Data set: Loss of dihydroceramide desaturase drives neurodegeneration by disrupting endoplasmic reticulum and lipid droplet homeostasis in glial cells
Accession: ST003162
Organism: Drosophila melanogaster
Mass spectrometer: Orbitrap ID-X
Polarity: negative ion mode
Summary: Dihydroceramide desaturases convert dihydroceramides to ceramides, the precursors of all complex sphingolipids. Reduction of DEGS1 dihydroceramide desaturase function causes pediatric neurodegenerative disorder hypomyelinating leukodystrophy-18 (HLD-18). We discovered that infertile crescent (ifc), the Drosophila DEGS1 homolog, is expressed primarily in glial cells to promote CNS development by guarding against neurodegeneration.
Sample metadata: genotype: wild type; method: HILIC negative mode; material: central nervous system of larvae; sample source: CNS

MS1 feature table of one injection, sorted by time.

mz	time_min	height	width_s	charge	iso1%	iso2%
396.826	12.35	2.0e3	13	-	-	-
462.798	12.35	1.8e3	10	-	-	-
107.025	12.38	4.6e3	13	-	-	-
142.051	12.38	4.6e3	21	-	-	-
130.051	12.38	3.5e3	8	-	-	-
148.051	12.38	3.5e3	21	-	-	-
111.056	12.38	3.2e3	13	-	-	-
122.025	12.38	2.5e3	12	-	-	-
110.025	12.38	2.4e3	12	-	-	-
141.030	12.38	2.4e3	19	-	-	-
158.082	12.38	2.0e3	22	-	-	-
155.036	12.38	1.9e3	42	-	-	-
173.047	12.38	1.9e3	99	-	-	-
146.036	12.38	1.8e3	13	-	-	-
98.025	12.41	2.2e4	29	-	-	-
138.031	12.41	6.2e3	31	-	-	-
93.019	12.41	5.1e3	43	-	-	-
136.051	12.41	4.9e3	42	-	-	-
162.031	12.41	4.4e3	17	-	-	-
112.040	12.41	3.3e3	15	-	-	-
129.056	12.41	3.2e3	17	-	-	-
123.056	12.41	3.0e3	21	-	-	-
144.057	12.41	2.9e3	17	-	-	-
103.015	12.41	2.7e3	17	-	-	-
162.067	12.41	2.5e3	15	-	-	-
283.259	12.41	2.4e3	13	-	-	-
132.057	12.41	2.3e3	13	-	-	-
150.056	12.41	2.2e3	19	-	-	-
155.046	12.41	2.2e3	15	-	-	-
171.067	12.44	4.1e3	113	-	-	-
88.004	12.44	3.5e3	13	-	-	-
96.960	12.44	3.1e3	13	-	-	-
432.841	12.44	1.9e3	13	-	-	-
125.036	12.48	3.6e3	31	-	-	-
115.051	12.48	2.3e3	12	-	-	-
154.026	12.48	2.2e3	17	-	-	-
113.024	12.48	1.8e3	12	-	-	-
96.009	12.51	3.6e3	13	-	-	-
127.051	12.51	3.2e3	37	-	-	-
154.942	12.51	2.9e3	33	-	-	-
